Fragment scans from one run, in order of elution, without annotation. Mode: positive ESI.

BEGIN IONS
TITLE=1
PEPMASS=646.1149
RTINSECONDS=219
129.1013 604
169.1320 469
171.1483 934
197.1269 260
198.1235 492
199.1082 354
199.1439 999
211.1451 304
226.1176 718
226.1535 278
227.1024 924
310.2137 260
340.1866 408
600.2723 292
END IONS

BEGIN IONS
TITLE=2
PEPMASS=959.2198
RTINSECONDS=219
183.1481 254
189.1285 86
211.1445 143
212.1455 55
284.1603 40
286.1752 999
287.1787 225
385.2389 37
622.0236 36
729.3645 39
826.3938 49
858.4058 94
859.1534 62
912.6880 41
END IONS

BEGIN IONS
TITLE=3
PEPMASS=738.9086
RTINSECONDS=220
169.1340 440
183.1492 715
211.1427 999
226.1169 676
227.1048 212
244.1635 989
245.1678 200
310.2104 265
340.1826 393
452.2196 197
584.3066 417
600.2723 413
699.3374 207
738.9089 999
END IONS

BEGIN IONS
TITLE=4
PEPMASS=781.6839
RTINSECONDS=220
115.0861 247
169.1319 550
171.1483 540
197.1270 340
198.1223 354
199.1437 734
200.1449 219
211.1443 177
226.1188 999
226.1513 196
227.1024 331
312.2260 167
340.1880 216
600.2651 197
END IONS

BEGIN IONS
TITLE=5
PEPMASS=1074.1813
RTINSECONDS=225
183.1516 81
189.1210 87
211.1435 214
213.1484 74
286.1779 999
287.1750 165
774.9901 87
896.4136 82
902.4003 70
940.4417 72
942.7842 75
979.1276 158
1011.9780 74
1012.8016 75
END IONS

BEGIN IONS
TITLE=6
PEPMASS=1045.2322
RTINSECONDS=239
169.1346 250
197.1276 370
205.1205 252
243.1084 999
280.1634 302
372.1499 483
415.2566 378
426.2321 391
485.2340 422
572.3315 334
782.9048 247
784.9415 389
785.4386 255
862.4737 434
END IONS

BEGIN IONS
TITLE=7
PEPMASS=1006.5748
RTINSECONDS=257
147.0745 107
226.1176 75
226.1488 38
244.1284 999
245.1313 62
305.1642 32
323.1713 91
354.1829 47
453.2492 28
504.2458 253
505.2484 101
603.3064 30
663.4125 44
905.4852 50
END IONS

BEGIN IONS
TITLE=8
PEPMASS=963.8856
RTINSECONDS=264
116.0735 156
185.1279 168
226.1183 323
233.1271 793
243.1497 139
261.1230 999
262.1217 94
354.1776 346
355.1771 104
376.1865 696
377.1872 157
889.5201 115
905.5285 113
906.4929 128
END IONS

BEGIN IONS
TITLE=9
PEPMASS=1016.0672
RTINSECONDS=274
169.1347 865
183.1474 462
197.1285 715
205.1185 713
230.1157 434
325.1884 657
396.2252 999
509.3068 734
566.3308 434
622.3873 485
735.4803 401
862.4808 507
973.2847 569
973.7891 467
END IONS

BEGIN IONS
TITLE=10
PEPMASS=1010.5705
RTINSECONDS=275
169.1339 999
183.1490 530
197.1272 604
205.1199 626
211.1425 578
280.1663 716
325.1869 994
396.2239 862
426.2336 564
509.3107 700
572.3301 431
622.3945 439
729.4047 556
862.4782 767
END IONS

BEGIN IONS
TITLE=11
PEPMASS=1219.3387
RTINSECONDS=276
381.2481 436
408.2231 241
409.2428 999
410.2469 255
426.2324 358
522.3314 380
636.3675 270
784.9424 380
862.4802 616
863.4774 270
893.4742 310
1006.5614 275
1143.6458 634
1144.6556 452
END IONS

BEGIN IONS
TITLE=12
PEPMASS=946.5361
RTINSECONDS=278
183.1488 985
185.1641 813
205.1174 539
211.1436 698
213.1582 593
226.1200 687
280.1650 419
310.2140 522
354.1780 999
453.2440 705
552.3170 499
564.3125 445
729.4003 423
862.4822 442
END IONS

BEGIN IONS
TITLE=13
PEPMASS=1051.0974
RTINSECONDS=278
116.0704 536
136.0761 438
183.1498 536
185.1616 416
211.1441 357
213.1610 408
226.1196 325
279.1338 999
280.1386 319
310.2121 575
453.2467 267
552.3082 229
740.3698 206
1040.2725 184
END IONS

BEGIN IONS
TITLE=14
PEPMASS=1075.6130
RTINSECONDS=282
183.1484 251
211.1443 339
215.1382 999
216.1380 351
226.1166 145
233.1272 195
310.2197 118
323.1693 140
354.1739 420
372.1551 125
473.2391 141
542.2697 142
552.3347 123
740.3735 116
END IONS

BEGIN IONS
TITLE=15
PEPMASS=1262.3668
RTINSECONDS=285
183.1484 999
211.1440 669
226.1170 905
245.1258 486
268.1685 536
340.1604 555
367.2336 651
410.2393 674
453.2448 455
566.3312 724
578.3035 626
1071.5642 684
1072.0569 958
1072.5690 503
END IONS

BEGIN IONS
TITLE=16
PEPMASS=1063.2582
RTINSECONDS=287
187.1032 89
198.1238 159
226.1202 434
227.1216 78
327.1658 98
345.1755 999
346.1794 246
408.2555 74
436.2582 256
437.2559 112
487.2303 90
697.3902 74
780.4275 112
856.0002 75
END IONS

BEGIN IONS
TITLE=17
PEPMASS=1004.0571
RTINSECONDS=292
183.1512 235
197.1309 130
198.1259 219
211.1410 193
226.1172 839
230.1145 143
261.1225 145
339.2090 152
345.1772 999
346.1771 195
436.2555 424
437.2586 115
470.2427 103
555.3104 102
END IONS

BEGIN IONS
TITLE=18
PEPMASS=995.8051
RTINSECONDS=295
183.1459 531
198.1219 208
211.1428 283
226.1191 999
341.1427 180
436.2526 287
437.2584 217
440.2503 208
454.2231 161
458.2586 883
598.3086 147
668.3949 197
893.5149 240
894.5045 154
END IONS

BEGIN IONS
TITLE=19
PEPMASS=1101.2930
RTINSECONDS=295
171.1520 174
211.1443 180
226.1187 999
312.1626 130
312.2222 124
327.1626 145
339.2082 129
408.2532 192
436.2545 266
438.2370 228
458.2606 659
459.2609 136
470.2376 122
893.4994 199
END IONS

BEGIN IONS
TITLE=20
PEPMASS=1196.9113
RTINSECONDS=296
211.1489 71
226.1172 795
245.1288 69
294.1777 66
323.1737 63
345.1755 999
346.1774 238
408.2581 143
436.2531 216
527.3246 112
555.3079 180
598.2997 71
780.4280 292
781.4316 123
END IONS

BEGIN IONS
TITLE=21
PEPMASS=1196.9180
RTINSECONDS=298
198.1250 167
226.1181 999
257.1266 151
323.1700 311
327.1605 171
345.1735 793
346.1789 189
408.2618 158
436.2538 495
470.2479 145
555.3102 151
687.3790 407
687.8901 192
780.4138 223
END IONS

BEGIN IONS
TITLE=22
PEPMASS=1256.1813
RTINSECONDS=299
183.1518 193
198.1242 193
226.1177 796
323.1715 425
339.1998 205
356.1886 165
436.2561 302
438.2375 999
439.2434 249
511.2898 279
598.3064 223
624.3732 297
697.3732 233
1060.6335 150
END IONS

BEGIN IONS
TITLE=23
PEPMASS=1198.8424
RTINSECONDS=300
183.1487 352
211.1456 242
226.1177 736
244.1664 231
309.1556 231
323.1701 239
436.2565 857
469.2750 360
511.2831 392
624.3669 298
687.3791 999
687.8836 782
688.3845 401
1059.6145 237
END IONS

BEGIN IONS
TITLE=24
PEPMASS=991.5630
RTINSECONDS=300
115.0855 189
183.1492 429
198.1238 285
211.1449 506
226.1193 999
226.1556 251
227.1186 206
323.1729 230
327.1683 206
354.1772 233
436.2566 250
470.2398 189
624.3695 331
640.3773 214
END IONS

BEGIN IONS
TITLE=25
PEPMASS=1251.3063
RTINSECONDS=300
183.1473 193
211.1431 168
226.1184 341
227.1149 82
260.1072 87
323.1700 180
341.1817 110
366.1380 96
436.2543 171
438.2336 999
439.2379 143
440.2482 107
511.2821 105
598.3016 117
END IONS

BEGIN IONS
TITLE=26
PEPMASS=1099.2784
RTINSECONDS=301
110.0695 163
171.1476 256
183.1474 398
197.1275 171
198.1248 257
199.1432 448
211.1426 377
226.1186 999
312.2271 245
323.1701 265
436.2575 293
470.2453 199
511.2837 239
624.3713 224
END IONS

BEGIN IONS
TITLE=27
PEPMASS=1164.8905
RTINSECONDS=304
183.1480 365
198.1228 175
211.1444 408
226.1180 999
323.1707 251
327.1656 191
345.1766 598
381.2137 187
436.2541 477
470.2437 157
555.3129 151
598.3028 196
640.3746 152
780.4240 164
END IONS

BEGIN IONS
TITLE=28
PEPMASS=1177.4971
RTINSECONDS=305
129.1015 129
183.1487 312
198.1228 143
211.1447 229
226.1192 999
323.1724 162
341.1808 714
342.1830 221
436.2563 267
511.2893 162
533.3051 131
624.3674 164
905.4869 192
1059.6138 129
END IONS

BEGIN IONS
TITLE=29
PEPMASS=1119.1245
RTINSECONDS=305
115.0864 283
183.1480 439
198.1226 320
211.1438 353
226.1188 971
323.1691 233
345.1770 999
346.1777 184
354.1766 162
436.2509 374
437.2583 151
470.2599 152
598.3149 152
780.4219 239
END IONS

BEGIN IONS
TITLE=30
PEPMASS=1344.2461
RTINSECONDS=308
183.1505 199
198.1201 115
211.1421 110
215.1407 159
226.1178 541
286.1382 143
327.1667 147
344.1894 121
381.2051 109
436.2596 263
438.2340 999
439.2389 213
624.3760 110
1060.6223 117
END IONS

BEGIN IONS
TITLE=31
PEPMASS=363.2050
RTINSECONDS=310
93.0716 29
165.0421 26
181.9977 25
183.0683 156
200.8968 24
201.0821 57
219.0887 214
220.0921 42
237.1012 999
238.0981 47
255.1058 45
285.0200 24
310.9182 24
342.9934 22
END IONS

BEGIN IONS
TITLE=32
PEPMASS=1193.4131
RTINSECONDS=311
183.1492 271
211.1446 323
226.1188 999
268.1287 400
286.1411 357
323.1719 298
327.1679 251
371.2271 248
381.2120 502
399.2231 300
436.2513 487
458.2621 375
470.2448 189
511.2892 241
END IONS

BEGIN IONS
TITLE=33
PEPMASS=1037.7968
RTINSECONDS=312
115.0853 219
136.0751 355
155.1189 306
169.1340 280
183.1498 585
198.1257 367
211.1436 460
226.1189 999
233.1311 233
309.1660 219
323.1714 615
324.2256 307
410.2436 292
436.2655 241
END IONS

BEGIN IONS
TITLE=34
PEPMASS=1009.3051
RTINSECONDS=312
183.1510 484
203.1180 179
211.1440 466
226.1164 999
227.1184 185
245.1315 308
340.1613 182
354.1752 254
436.2552 245
507.2217 174
511.2826 175
624.3680 291
776.4658 171
788.4186 183
END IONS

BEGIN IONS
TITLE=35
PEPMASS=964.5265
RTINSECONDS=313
115.0883 219
183.1496 430
198.1229 438
211.1434 555
217.1344 172
226.1176 999
227.1242 253
323.1691 290
325.1852 178
327.1647 233
340.1955 246
436.2508 189
552.3185 166
578.3102 188
END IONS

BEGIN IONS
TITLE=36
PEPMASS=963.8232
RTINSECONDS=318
169.1316 251
183.1480 546
184.1513 187
211.1440 369
214.1512 193
215.1367 204
217.1286 189
226.1157 999
226.1541 168
309.1601 212
323.1839 192
436.2487 321
511.2969 243
624.3716 209
END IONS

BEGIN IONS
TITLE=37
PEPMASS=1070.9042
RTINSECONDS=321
183.1493 475
184.1532 202
211.1438 396
226.1181 999
226.1490 188
268.1647 187
323.1707 350
436.2556 350
437.2563 219
453.2460 208
578.3074 176
624.3679 198
776.4597 180
862.4749 179
END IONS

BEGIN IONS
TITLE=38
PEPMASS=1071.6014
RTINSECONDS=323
115.0880 217
169.1314 212
183.1498 248
211.1434 610
226.1166 999
268.1677 242
327.1642 250
340.1711 248
367.2286 202
436.2527 324
453.2417 195
470.2440 264
511.2933 191
624.3670 231
END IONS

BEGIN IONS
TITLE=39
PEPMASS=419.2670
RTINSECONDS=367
211.1000 134
229.1111 249
230.1156 21
247.1212 650
248.1259 67
265.1319 999
266.1329 92
283.1434 107
288.1432 29
END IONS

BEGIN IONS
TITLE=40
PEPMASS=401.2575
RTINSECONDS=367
211.0998 110
229.1116 157
230.1126 21
247.0857 22
247.1207 682
248.1221 84
249.1306 21
249.1559 61
265.1313 999
266.1321 97
283.1422 98
END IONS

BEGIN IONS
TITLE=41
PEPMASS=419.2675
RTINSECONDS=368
211.1000 115
229.1113 177
247.1205 617
247.2980 23
248.1263 53
265.1321 999
265.1844 35
266.1352 98
283.1428 145
401.2549 45
419.2679 28
END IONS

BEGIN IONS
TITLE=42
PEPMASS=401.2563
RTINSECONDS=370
177.1178 67
200.9565 57
211.1008 252
229.1090 217
246.9917 62
247.1208 398
249.1528 153
265.1322 999
265.2331 60
266.1320 162
283.1415 106
285.1193 63
309.1708 56
328.9982 59
END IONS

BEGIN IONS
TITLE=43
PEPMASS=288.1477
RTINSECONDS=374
126.9877 67
150.9658 51
167.0192 73
187.0260 64
211.1017 84
212.1025 85
216.1102 53
229.1121 137
247.1221 348
257.0085 58
265.1310 999
266.1345 207
283.1498 80
285.1011 54
END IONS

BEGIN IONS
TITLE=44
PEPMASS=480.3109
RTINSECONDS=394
81.0826 35
83.0872 32
109.0999 41
121.0986 101
135.1152 49
149.1342 36
178.0594 42
230.0698 31
247.2398 57
308.3036 47
335.1828 46
339.2897 999
340.2880 194
341.2953 79
END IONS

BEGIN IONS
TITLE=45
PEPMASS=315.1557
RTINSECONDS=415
93.0698 91
99.9361 56
113.9662 59
167.0163 85
174.9915 59
239.1335 202
257.1441 185
261.1348 64
271.1004 96
275.1541 999
276.1544 164
291.1227 95
293.1181 73
293.1627 410
END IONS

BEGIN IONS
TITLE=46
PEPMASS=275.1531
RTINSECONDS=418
96.9969 13
149.0225 19
165.0454 15
175.0836 15
182.0458 12
205.0979 15
223.1576 15
233.1078 14
239.1304 264
240.1339 28
257.1436 294
258.1431 50
259.1812 16
275.1521 999
END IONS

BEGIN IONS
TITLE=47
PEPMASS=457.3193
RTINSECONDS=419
239.1317 114
240.1365 24
257.1426 218
258.1447 23
275.1528 999
276.1565 107
277.1543 22
277.1838 48
293.1637 457
294.1687 71
311.1766 52
END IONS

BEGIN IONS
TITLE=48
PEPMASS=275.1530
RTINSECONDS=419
151.0275 19
159.0308 17
179.0241 21
197.0936 16
213.1647 17
229.1105 24
239.1317 160
240.1378 43
241.1319 23
257.1406 290
257.2432 18
258.1444 64
259.1749 17
275.1517 999
END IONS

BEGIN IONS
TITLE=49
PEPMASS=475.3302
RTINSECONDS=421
163.0555 23
239.1324 140
257.1438 222
258.1439 80
275.1524 999
276.0542 21
276.1535 110
277.1594 32
293.1627 431
294.1639 71
295.1826 20
311.1732 91
358.1779 28
441.3209 24
END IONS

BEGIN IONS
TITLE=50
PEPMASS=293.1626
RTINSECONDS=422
144.9933 25
150.9731 22
165.0076 30
192.0753 28
193.0779 34
239.1304 176
240.1358 29
257.1442 125
258.1430 25
259.1525 30
275.1534 999
276.1597 105
277.1622 24
293.1631 430
END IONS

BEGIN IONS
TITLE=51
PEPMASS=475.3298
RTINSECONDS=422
239.1322 225
252.8760 24
257.1413 224
258.1445 29
275.1529 999
275.2067 46
276.1559 131
277.1571 35
286.0768 26
293.1613 366
294.1644 41
311.1758 70
439.3023 42
457.3177 38
END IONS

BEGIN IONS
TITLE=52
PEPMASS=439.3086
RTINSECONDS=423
109.1020 25
201.1846 55
223.1430 24
235.0987 26
239.1312 227
240.1561 28
241.1097 35
257.1425 266
275.1531 999
276.1555 131
277.1440 31
293.1635 407
293.2597 25
311.1760 62
END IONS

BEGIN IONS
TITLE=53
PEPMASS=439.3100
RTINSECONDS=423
126.0250 26
155.0111 24
201.1824 49
213.0208 24
239.1340 79
257.1438 261
258.1417 38
275.1518 999
276.1525 94
277.1517 28
293.1628 340
294.1696 41
311.1688 46
316.1825 45
END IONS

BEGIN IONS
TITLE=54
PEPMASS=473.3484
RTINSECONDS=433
112.0283 214
131.0012 128
149.0117 214
167.0224 320
217.1262 461
223.0486 999
267.1626 164
285.1745 215
303.1847 812
322.2266 412
322.7291 170
341.2001 113
359.2109 537
377.2190 417
END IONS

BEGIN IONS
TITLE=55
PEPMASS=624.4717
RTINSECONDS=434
217.1268 134
223.0484 62
226.1317 34
303.1826 42
322.2250 358
322.7284 119
323.2303 36
325.2342 999
326.2366 75
359.2087 56
377.2211 59
477.9881 27
540.0062 56
622.0281 412
END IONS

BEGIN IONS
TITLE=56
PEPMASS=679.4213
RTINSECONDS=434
184.0721 97
267.1629 181
285.1724 290
303.1837 999
304.1845 135
321.1932 193
341.2007 213
359.2108 506
360.2166 78
375.2527 160
377.2204 124
551.4007 165
569.4069 275
570.4127 93
END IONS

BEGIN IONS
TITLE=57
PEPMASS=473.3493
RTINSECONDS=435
112.0292 308
131.0012 146
149.0111 210
167.0241 503
217.1263 459
223.0486 999
267.1629 206
285.1749 243
303.1841 914
321.1950 147
322.2258 315
359.2115 502
377.2202 415
473.3438 155
END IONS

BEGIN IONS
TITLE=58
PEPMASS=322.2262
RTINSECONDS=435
105.0710 62
115.0803 59
131.0009 248
137.1318 92
149.0126 256
167.0218 325
168.0265 74
211.2102 59
223.0487 221
267.1676 219
285.1735 327
286.1777 66
303.1856 999
304.1916 103
END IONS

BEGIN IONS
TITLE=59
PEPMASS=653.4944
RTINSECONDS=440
122.1038 25
194.1153 38
279.0428 24
311.1875 25
325.2346 999
326.2384 202
327.2465 20
335.7242 26
351.1922 28
351.2494 627
352.2512 110
353.2603 25
359.2183 26
622.0286 21
END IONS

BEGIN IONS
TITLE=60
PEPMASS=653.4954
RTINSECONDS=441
239.1015 28
311.1787 34
325.2343 999
326.2348 137
327.2387 38
349.2905 33
351.2491 732
351.3016 28
352.2556 190
355.2114 30
515.3729 33
543.7911 32
589.2443 35
591.4658 27
END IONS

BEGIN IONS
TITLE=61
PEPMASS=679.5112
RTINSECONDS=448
139.0836 49
147.0824 37
184.0728 432
327.1898 75
349.1219 40
351.1320 41
351.2500 999
351.3089 42
352.2578 161
354.2597 36
368.2129 36
387.2431 38
478.3374 44
677.4460 44
END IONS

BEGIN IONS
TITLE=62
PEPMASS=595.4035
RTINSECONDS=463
283.1353 22
301.1527 26
301.2011 40
317.1776 764
318.1796 163
319.1838 37
335.1885 999
336.1936 166
337.1751 26
337.2056 33
END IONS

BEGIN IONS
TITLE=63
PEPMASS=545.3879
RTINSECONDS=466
80.9480 50
113.1359 44
203.1838 45
208.0036 44
301.2054 69
317.1782 908
318.1852 142
335.1892 999
336.1929 230
337.1968 47
353.2038 48
353.3119 48
425.2928 46
427.8278 53
END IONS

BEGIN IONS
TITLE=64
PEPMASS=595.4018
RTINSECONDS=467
185.0171 46
240.9729 39
269.1107 40
317.1788 702
318.1828 190
319.1865 72
320.1608 52
321.2125 38
335.1889 999
335.9756 34
336.1938 178
337.1934 80
423.2917 41
593.1749 39
END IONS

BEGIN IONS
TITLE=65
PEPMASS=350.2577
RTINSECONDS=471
95.0842 101
95.1030 99
109.0997 114
112.0256 129
149.0115 424
167.0211 604
223.0485 612
224.0481 125
295.1938 246
313.2041 391
313.2777 362
314.2050 142
331.2159 999
332.2191 252
END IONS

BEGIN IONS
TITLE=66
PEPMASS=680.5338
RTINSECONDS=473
112.0274 53
184.0743 50
223.0498 40
231.1424 136
331.2146 25
350.2567 178
350.7614 60
351.2600 24
353.2662 999
354.2695 73
END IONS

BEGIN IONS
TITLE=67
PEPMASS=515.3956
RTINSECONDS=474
112.0273 602
131.0012 272
149.0145 126
167.0192 221
223.0487 999
231.1417 602
295.1966 135
313.2064 239
331.2180 560
350.2568 343
350.7661 234
387.2378 235
388.2420 152
405.2525 123
END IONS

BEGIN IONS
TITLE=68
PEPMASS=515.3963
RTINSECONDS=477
112.0289 183
167.0220 287
223.0483 895
231.1432 877
295.1912 220
313.2062 519
314.2071 157
331.2149 999
350.2584 773
350.7611 194
369.2359 156
387.2423 373
388.2422 220
405.2530 326
END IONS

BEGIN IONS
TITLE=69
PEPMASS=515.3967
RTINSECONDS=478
112.0276 192
131.0025 147
149.0102 212
167.0228 269
223.0487 999
231.1430 733
314.2082 197
331.2155 855
332.2180 186
349.2253 184
350.2612 341
350.7566 260
387.2426 438
405.2469 261
END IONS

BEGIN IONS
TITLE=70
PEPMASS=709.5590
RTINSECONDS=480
353.2664 904
354.2684 181
355.2706 29
363.2644 27
379.2821 999
380.2853 310
381.2936 35
383.1656 25
END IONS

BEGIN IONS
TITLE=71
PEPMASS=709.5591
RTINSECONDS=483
184.0747 36
343.1968 45
344.1953 26
353.2656 999
354.2707 199
379.2812 739
380.2856 147
381.2881 22
END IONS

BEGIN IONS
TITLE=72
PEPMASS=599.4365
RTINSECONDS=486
319.1945 228
320.1987 37
337.2046 999
338.2085 230
339.2083 35
355.2166 219
356.2180 49
END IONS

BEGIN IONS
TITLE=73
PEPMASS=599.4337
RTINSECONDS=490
319.1950 294
320.2006 85
321.2246 40
337.2049 999
338.2054 233
339.2034 22
355.2164 202
356.2241 52
END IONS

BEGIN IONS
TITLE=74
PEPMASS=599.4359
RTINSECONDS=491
319.1938 294
320.1958 58
337.2057 999
338.2089 244
339.2070 30
339.2467 29
340.2097 28
355.2130 240
356.2212 62
END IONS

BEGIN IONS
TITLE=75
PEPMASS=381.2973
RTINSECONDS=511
156.9805 234
167.0359 286
170.9947 422
171.0302 266
172.9892 277
174.9901 489
181.0528 253
185.0092 459
187.0086 230
189.0052 999
190.9988 480
195.0677 221
199.0270 539
203.0218 549
END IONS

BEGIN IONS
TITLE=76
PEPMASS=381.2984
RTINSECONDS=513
130.9986 361
140.9851 381
153.0201 296
157.0153 370
161.0102 281
170.9935 666
174.9910 999
181.0524 366
185.0097 742
187.0085 370
189.0066 791
191.0031 453
199.0265 367
203.0201 370
END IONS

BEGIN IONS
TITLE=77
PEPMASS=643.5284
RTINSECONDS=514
139.1157 32
184.0737 101
257.0877 29
264.1267 29
305.2482 41
337.1119 43
339.2868 95
340.2871 47
359.0300 35
363.0981 34
584.9958 28
641.4422 73
641.9344 94
643.5289 999
END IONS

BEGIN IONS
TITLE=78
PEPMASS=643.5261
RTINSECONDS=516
86.0950 57
99.0171 70
178.0488 55
184.0746 167
199.0324 54
339.1933 69
361.2692 130
455.7870 65
478.1617 57
497.1912 65
641.3263 56
641.4441 175
641.9415 144
643.5276 999
END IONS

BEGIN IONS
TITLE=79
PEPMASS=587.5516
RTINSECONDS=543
184.8884 75
187.0913 66
197.0800 67
211.2129 60
238.1256 65
241.0774 71
299.1373 912
300.1481 184
302.1393 57
341.3041 93
361.1591 59
365.1071 71
534.7576 57
587.5488 999
END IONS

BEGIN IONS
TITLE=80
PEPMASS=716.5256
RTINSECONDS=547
123.1189 61
137.1340 69
184.0739 358
239.2341 121
263.2359 45
265.2505 42
306.2764 67
307.2803 42
313.2777 51
337.2755 69
575.5050 999
576.5079 306
577.5118 188
578.5293 70
END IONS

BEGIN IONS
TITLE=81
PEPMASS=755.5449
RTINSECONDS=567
159.1118 32
184.0738 999
185.0788 37
233.1711 34
294.3200 50
361.2762 82
362.2779 61
363.2936 90
389.2509 35
392.2944 38
447.2973 36
563.3757 47
621.4249 40
679.4570 53
END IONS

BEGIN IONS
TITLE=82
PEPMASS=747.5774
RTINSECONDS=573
95.0865 51
133.1024 80
184.0746 304
337.2771 65
339.2859 58
341.3033 52
361.2761 182
364.2573 64
387.2923 153
390.2761 67
603.5363 999
604.5378 540
605.5500 473
606.5533 196
END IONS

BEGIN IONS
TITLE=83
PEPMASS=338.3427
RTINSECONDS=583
95.0868 999
109.0994 361
125.0937 571
138.1253 401
157.0152 459
163.1545 348
173.0100 379
207.8799 437
219.9967 370
240.2738 433
264.2675 441
269.0575 379
311.8521 513
END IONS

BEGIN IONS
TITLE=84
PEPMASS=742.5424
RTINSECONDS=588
151.1467 63
184.0692 82
262.2547 50
265.2547 72
306.2773 87
307.2907 70
308.2998 47
337.2716 127
544.5068 49
601.5208 999
602.5247 523
603.5345 615
604.5386 252
605.5524 204
END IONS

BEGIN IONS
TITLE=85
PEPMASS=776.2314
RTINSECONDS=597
223.0638 388
225.0413 142
281.0537 107
285.0084 333
299.0628 460
300.0606 125
303.0255 157
355.0699 999
356.0712 298
359.0285 481
371.1012 371
373.0861 147
429.0938 238
430.0906 118
END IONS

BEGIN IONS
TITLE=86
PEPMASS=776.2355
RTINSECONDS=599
223.0653 222
225.0417 143
225.0582 124
285.0125 190
299.0619 482
341.0186 180
355.0705 999
356.0700 272
357.0679 115
359.0294 347
361.0208 127
371.1035 238
429.0942 231
430.0874 203
END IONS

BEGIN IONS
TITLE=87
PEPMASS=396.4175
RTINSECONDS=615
95.0908 53
116.9830 78
143.0076 53
144.1407 68
148.9920 52
158.0113 53
161.0152 61
170.9942 62
189.0153 67
196.9874 59
200.1966 82
227.0747 52
284.2896 128
396.4213 999
END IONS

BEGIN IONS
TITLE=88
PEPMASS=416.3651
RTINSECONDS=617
95.0863 24
122.0729 52
123.0809 33
135.0800 24
137.0616 21
150.0672 152
151.0752 999
152.0800 147
164.0828 29
176.0832 35
177.0916 106
191.1068 216
205.1216 55
416.3669 146
END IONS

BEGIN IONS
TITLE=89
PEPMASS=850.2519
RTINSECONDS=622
223.0676 194
281.0531 218
285.0092 247
299.0653 534
303.0185 159
355.0709 999
356.0669 338
357.0757 286
359.0312 439
361.0232 171
371.1017 364
373.0854 147
429.0826 210
430.0964 269
END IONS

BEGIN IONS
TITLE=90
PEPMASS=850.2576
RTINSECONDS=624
167.0535 111
223.0610 247
281.0497 114
285.0084 127
299.0681 232
300.0614 143
341.0203 111
355.0689 999
356.0712 232
357.0686 109
359.0298 294
371.1011 304
372.1048 99
429.0912 227
END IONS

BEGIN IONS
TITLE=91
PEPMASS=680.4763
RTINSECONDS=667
117.9599 38
439.2066 295
495.2676 999
496.2707 281
497.2682 56
551.3289 713
552.3318 269
553.3295 93
607.3879 487
608.3981 197
609.3887 38
663.4556 399
664.4633 125
665.4808 42
END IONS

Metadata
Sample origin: Homo sapiens
Mass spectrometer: maXis
Run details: method: positive ESI, C18 RP-UPLC, maXis Impact, 10 uL injection; clinical group: healthy; extract: methanol-water (4:1); material: breast milk
